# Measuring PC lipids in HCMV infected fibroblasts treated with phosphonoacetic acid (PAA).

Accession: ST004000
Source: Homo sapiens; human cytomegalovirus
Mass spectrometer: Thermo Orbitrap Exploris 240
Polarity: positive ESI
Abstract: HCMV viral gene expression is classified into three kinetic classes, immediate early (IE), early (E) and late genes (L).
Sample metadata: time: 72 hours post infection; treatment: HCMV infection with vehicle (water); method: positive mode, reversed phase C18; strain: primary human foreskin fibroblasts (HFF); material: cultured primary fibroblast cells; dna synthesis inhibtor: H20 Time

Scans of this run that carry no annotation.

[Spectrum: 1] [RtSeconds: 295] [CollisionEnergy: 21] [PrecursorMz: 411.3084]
m/e,int
179.0175,137
203.0853,892
282.9046,120
411.3079,10000

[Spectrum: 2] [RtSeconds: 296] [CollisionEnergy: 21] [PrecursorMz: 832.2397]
m/e,int
105.0011,443
119.9733,464
221.0845,1217
239.0950,759
269.1597,481
281.0509,806
285.0096,482
299.0610,2032
341.0168,614
355.0698,6021
359.0287,592
415.0366,1171
429.0895,573
454.0369,468
645.5994,400
832.2408,10000

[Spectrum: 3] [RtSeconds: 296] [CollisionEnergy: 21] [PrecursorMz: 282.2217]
m/e,int
55.9741,281
85.0752,277
90.9768,337
114.1289,292
152.9235,255
247.2409,343
282.2216,10000

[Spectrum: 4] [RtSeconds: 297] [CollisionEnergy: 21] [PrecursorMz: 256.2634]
m/e,int
194.0092,57
256.2632,10000

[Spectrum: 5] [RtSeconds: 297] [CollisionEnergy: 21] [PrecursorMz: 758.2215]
m/e,int
117.1364,248
149.0448,685
168.8663,216
184.0737,545
221.0840,753
225.0432,569
239.0951,828
281.0510,1730
295.1043,329
299.0615,2976
341.0177,726
344.9773,271
355.0695,870
359.0277,1693
415.0358,1837
429.0884,1378
503.1066,1302
528.6033,257
758.2215,10000

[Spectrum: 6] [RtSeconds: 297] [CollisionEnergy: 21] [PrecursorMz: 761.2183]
m/e,int
138.1700,970
158.9641,914
184.0734,5132
192.8096,925
203.0851,5015
221.0853,1114
257.2438,748
289.2601,750
299.0612,1189
302.8404,836
415.0399,856
417.0335,934
761.2210,10000

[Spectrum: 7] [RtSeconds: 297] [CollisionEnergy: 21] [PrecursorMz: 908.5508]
m/e,int
102.1331,916
105.0698,1069
108.9779,841
133.0860,1028
203.9016,862
355.0694,1254
429.0882,1120
431.0885,1208
445.7722,1146
530.6229,863
625.7238,803
908.5503,10000

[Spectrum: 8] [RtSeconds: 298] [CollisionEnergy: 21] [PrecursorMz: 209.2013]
m/e,int
80.0173,66
128.0110,64
149.0231,332
167.0335,87
203.0854,313
209.2012,10000

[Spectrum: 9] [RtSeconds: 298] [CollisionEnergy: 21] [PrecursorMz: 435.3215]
m/e,int
64.0418,7930
98.9841,10000
104.0832,8184
120.9137,8916
294.9238,8760

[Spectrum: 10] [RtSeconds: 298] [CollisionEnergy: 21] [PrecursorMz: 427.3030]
m/e,int
52.9761,110
57.0429,108
156.0856,106
300.7564,107
427.3030,10000

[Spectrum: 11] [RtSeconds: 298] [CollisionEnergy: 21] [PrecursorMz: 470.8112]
m/e,int
88.1120,7588
90.0220,5522
161.8084,5186
175.9266,6626
241.1524,5498
363.7896,9360
453.7842,10000

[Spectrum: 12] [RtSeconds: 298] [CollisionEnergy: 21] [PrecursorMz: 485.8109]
m/e,int
95.9013,2888
102.1278,10000
119.0313,3083
240.7885,3037
267.0668,2600
363.7910,3687
384.4359,2377
401.1547,2712
408.7880,5757
443.2536,6157
471.7938,4197

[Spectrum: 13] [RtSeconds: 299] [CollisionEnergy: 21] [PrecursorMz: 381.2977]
m/e,int
75.9697,96
78.9530,93
87.8934,93
121.0494,95
203.0853,512
311.3159,91
326.3589,92
381.2976,10000

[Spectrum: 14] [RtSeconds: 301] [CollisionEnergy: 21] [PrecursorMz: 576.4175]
m/e,int
78.0356,365
84.9197,429
100.0029,364
102.1277,10000
168.2204,376
184.0732,537
239.1678,378
456.7899,364
576.4261,760

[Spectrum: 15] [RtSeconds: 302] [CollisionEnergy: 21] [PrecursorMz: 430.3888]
m/e,int
71.9641,745
98.9840,731
151.8899,627
158.9641,5391
269.9365,616
294.8788,593
311.2946,5591
430.3889,10000

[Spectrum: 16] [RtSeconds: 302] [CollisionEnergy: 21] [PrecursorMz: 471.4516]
m/e,int
88.1121,10000
113.1119,3601
151.0249,3870
195.9588,3850
210.8348,3606
453.7838,4458

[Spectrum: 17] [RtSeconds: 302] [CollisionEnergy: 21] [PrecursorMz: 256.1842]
m/e,int
194.0095,1617
203.0855,2219
256.1844,10000

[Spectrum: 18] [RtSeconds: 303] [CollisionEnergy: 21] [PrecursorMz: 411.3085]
m/e,int
93.1702,175
109.6060,164
117.2211,187
193.0623,207
292.9844,178
411.3077,10000

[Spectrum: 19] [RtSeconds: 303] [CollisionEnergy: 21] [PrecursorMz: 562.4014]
m/e,int
88.1121,10000
145.0085,377
157.1925,436
193.1438,375
212.2454,501
383.1266,480
389.9753,435
477.0149,444
505.3848,406
562.4022,2502

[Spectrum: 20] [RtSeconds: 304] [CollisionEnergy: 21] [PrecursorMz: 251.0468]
m/e,int
98.9843,254
105.1005,210
189.0027,205
195.1017,297
223.0751,312
251.0467,10000

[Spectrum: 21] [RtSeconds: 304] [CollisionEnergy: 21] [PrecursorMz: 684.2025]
m/e,int
73.0470,693
79.0694,387
125.9093,302
201.1121,649
219.8830,343
221.0850,963
223.8402,352
225.0427,498
236.8332,329
239.0956,450
281.0505,442
299.0610,597
341.0186,1438
355.0699,2700
359.0282,2371
400.9857,404
401.2150,597
428.2419,385
429.0884,4126
527.8860,364
675.4094,482
684.2025,10000

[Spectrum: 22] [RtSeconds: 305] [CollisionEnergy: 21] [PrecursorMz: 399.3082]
m/e,int
69.9237,132
142.1723,129
292.2841,146
299.1617,174
392.0455,135
399.3078,10000

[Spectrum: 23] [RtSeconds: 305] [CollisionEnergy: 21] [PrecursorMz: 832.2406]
m/e,int
145.8917,453
174.9738,580
176.9847,415
192.0063,455
197.0669,467
221.0850,722
239.0954,1313
281.0521,768
285.0101,902
299.0617,1954
355.0699,5723
359.0296,807
415.0356,1320
429.0887,880
503.1048,497
832.2397,10000

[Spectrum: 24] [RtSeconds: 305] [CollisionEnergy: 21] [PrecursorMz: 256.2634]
m/e,int
256.0469,62
256.1846,355
256.2632,10000

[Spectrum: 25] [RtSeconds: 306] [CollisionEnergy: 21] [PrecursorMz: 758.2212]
m/e,int
91.0574,248
125.1636,184
149.0446,606
167.0556,347
182.8870,224
184.0736,721
221.0846,609
225.0427,374
232.9645,255
239.0956,598
281.0510,1693
299.0615,3213
299.3546,217
341.0180,859
355.0701,1378
359.0286,1571
415.0365,1442
429.0880,1503
447.9408,241
503.1069,1321
717.7901,253
758.2213,10000

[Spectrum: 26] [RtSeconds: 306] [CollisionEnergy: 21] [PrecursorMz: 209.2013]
m/e,int
57.9260,56
127.1228,57
149.0232,283
151.9713,52
203.0850,304
209.2012,10000

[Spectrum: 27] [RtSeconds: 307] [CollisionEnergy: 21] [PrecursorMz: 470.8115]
m/e,int
73.9771,2959
88.1122,10000
104.9859,2610
168.0428,2717
361.0979,3108
408.7894,5029

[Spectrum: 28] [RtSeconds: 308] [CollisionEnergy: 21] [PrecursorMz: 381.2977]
m/e,int
52.0432,490
381.2984,10000

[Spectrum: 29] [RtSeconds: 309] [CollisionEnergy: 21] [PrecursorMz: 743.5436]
m/e,int
244.7866,463
367.0992,400
382.1919,401
413.2660,10000

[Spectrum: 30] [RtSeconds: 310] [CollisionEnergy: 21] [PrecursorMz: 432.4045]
m/e,int
52.8047,1970
56.8210,1893
60.1053,1792
84.2450,1925
95.3496,2113
98.9843,2546
125.7872,2268
131.2534,1824
132.7856,2032
203.0857,10000
281.6491,1978

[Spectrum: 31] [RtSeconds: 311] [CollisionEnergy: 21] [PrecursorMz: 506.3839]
m/e,int
102.1277,5938
104.1070,10000
116.1070,4725
147.9093,4651
173.9266,4438
314.1196,4890
331.0147,4506
348.7202,4426
463.2703,7034
496.7144,4603

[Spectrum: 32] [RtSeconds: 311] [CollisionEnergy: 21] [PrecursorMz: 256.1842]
m/e,int
256.0460,88
256.1844,519
256.2632,10000

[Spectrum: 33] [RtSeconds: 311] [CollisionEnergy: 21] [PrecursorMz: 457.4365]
m/e,int
70.0438,2396
71.9756,2382
74.0965,10000
120.8542,2521
123.9462,3095
135.1335,2371
240.2952,2512
247.1662,2399
282.3105,2467
299.2401,2311
302.7771,2431
321.6570,2505
380.8184,2566

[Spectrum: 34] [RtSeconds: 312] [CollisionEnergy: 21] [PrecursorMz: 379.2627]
m/e,int
139.8682,380
151.8796,352
337.9738,688
379.2591,10000

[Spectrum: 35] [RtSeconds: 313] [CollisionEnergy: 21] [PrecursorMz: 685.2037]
m/e,int
73.0468,1036
116.9439,432
149.0446,862
203.0851,2678
221.0849,570
321.8397,495
342.0196,793
355.0688,828
356.0703,908
359.0287,1481
419.3171,532
429.0885,1620
430.0890,2291
681.4882,565
685.2040,10000

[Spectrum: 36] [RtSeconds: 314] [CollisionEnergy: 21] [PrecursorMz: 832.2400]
m/e,int
104.8930,406
149.0444,494
184.0730,652
221.0847,1041
225.0428,493
239.0948,614
281.0514,740
285.0100,703
299.0618,1707
341.0218,482
355.0695,6475
415.0359,1234
832.2391,10000

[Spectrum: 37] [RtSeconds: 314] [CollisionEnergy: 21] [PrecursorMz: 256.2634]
m/e,int
256.0461,103
256.1845,588
256.2633,10000

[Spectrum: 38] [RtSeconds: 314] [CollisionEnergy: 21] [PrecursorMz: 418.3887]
m/e,int
53.0250,9385
71.9382,9248
140.0906,9233
343.6727,10000

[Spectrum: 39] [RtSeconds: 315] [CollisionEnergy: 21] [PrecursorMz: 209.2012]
m/e,int
149.0232,354
167.0338,107
203.0852,317
209.2011,10000

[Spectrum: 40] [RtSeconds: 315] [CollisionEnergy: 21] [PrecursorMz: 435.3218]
m/e,int
55.9013,9979
93.0775,10000
325.6845,8374

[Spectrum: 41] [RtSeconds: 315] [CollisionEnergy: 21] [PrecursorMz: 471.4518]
m/e,int
51.9192,1686
63.9146,1821
65.0276,1995
67.9296,2067
88.1121,8955
189.9911,1807
203.0850,10000
206.1611,1863
261.1318,2156
363.7909,4172
404.7569,1713
408.7869,2036
471.4492,2871

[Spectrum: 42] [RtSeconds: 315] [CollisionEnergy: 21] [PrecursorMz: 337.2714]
m/e,int
68.0023,423
69.0220,581
175.0878,507
230.8170,523
260.2469,436
337.2719,10000

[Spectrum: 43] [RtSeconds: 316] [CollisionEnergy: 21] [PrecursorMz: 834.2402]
m/e,int
104.0463,651
125.8482,640
184.0739,1420
225.0435,700
300.0638,790
352.6706,682
355.0699,2260
356.0711,1366
357.0675,1992
389.4573,715
456.7006,787
496.7193,684
659.8938,773
834.2388,10000

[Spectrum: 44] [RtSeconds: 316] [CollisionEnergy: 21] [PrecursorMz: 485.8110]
m/e,int
80.0003,1036
84.9838,927
102.1276,10000
109.9139,972
135.8182,1026
143.9509,1042
179.0452,892
301.0079,1078
315.1589,940
338.3432,984
353.9969,1101
355.8126,1040
363.7914,1362
373.6842,989
384.3474,1439
408.7853,1526

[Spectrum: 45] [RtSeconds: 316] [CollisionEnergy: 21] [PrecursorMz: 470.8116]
m/e,int
70.8786,2898
70.9796,3455
88.1121,10000
104.0215,3098
110.0262,3345
222.7550,3726
440.2670,3020
466.1501,3230

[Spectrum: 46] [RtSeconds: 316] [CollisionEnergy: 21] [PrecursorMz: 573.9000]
m/e,int
102.1274,10000
245.1333,6514
358.0849,6997
527.9812,6455

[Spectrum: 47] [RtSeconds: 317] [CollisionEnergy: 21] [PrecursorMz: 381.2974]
m/e,int
58.9213,284
60.0225,307
128.0125,354
266.9812,291
381.2982,10000

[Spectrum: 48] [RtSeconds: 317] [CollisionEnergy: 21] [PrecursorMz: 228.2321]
m/e,int
151.8266,323
168.1749,574
202.0899,504
228.2322,10000

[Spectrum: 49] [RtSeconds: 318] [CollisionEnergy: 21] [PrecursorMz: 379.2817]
m/e,int
61.0842,162
87.0522,190
168.0760,185
204.1352,189
278.9256,194
337.9748,639
379.2822,10000

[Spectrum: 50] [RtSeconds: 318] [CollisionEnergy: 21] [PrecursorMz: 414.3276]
m/e,int
80.9480,61
189.0159,68
203.0860,134
301.1400,152
302.1446,247
414.3263,10000

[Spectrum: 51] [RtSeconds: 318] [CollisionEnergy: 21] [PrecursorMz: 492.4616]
m/e,int
85.1012,502
102.1277,10000
492.4613,233

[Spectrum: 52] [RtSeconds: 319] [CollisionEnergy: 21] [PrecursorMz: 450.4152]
m/e,int
60.0808,10000
149.0232,353
203.0861,292
391.2844,443
450.4154,723

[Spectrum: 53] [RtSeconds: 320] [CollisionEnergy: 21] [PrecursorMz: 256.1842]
m/e,int
88.0756,918
194.0099,1109
256.1843,10000

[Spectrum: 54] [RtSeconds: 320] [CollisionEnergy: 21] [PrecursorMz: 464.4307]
m/e,int
57.0700,314
74.0964,10000
464.4315,365

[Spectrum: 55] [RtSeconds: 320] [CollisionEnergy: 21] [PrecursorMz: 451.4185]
m/e,int
60.0808,10000
61.0841,1516
149.0234,486
316.7963,235
392.2875,529
451.4198,801

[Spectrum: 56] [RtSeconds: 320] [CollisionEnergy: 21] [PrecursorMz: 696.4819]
m/e,int
95.0475,390
146.9636,394
184.0733,10000
186.8975,392
391.6922,399
519.9554,460
521.6224,454
664.4544,9702
696.4832,1575

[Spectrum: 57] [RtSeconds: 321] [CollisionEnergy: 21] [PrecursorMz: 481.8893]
m/e,int
89.0599,8555
95.9394,2991
104.1070,3384
133.0858,3623
183.1192,2954
230.1243,3027
283.1746,4485
341.3049,8984
363.7891,9688
368.3175,2998
372.1330,2788
381.8015,4041
422.8385,3882
460.0010,2703
481.8874,10000

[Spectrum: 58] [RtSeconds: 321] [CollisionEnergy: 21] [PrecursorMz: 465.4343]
m/e,int
57.0699,303
74.0964,10000
75.0998,1803
107.9665,253
110.1009,236
136.1710,235
191.9940,291
239.0387,245
294.3150,648
448.3151,285
459.8184,268

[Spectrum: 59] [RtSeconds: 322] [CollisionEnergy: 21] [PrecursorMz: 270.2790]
m/e,int
66.0442,278
150.9637,330
198.2433,290
211.1584,328
270.2791,10000

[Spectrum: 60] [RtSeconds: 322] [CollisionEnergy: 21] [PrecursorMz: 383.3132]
m/e,int
85.9410,81
102.8474,102
148.1621,93
168.6131,106
383.3130,10000

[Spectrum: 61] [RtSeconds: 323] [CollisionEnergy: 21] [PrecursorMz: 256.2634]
m/e,int
194.0095,67
256.2633,10000

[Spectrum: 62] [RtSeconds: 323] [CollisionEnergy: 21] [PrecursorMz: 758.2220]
m/e,int
102.1281,281
149.0449,737
168.2066,210
184.0737,632
203.0850,1208
221.0851,455
225.0432,484
239.0941,267
281.0507,1354
295.1021,339
299.0617,2485
341.0181,616
344.9775,222
355.0705,1226
359.0276,1020
415.0360,1237
429.0883,866
503.1057,726
758.2210,10000

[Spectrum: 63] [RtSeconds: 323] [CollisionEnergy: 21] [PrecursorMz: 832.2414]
m/e,int
98.0576,477
149.0447,827
171.9538,523
185.8193,507
191.0503,479
199.8704,493
221.0844,1438
239.0952,1136
281.0521,923
285.0107,536
293.2979,470
299.0627,2448
327.9254,561
341.0191,570
355.0702,5713
359.0284,709
415.0366,901
745.4726,735
832.2397,10000
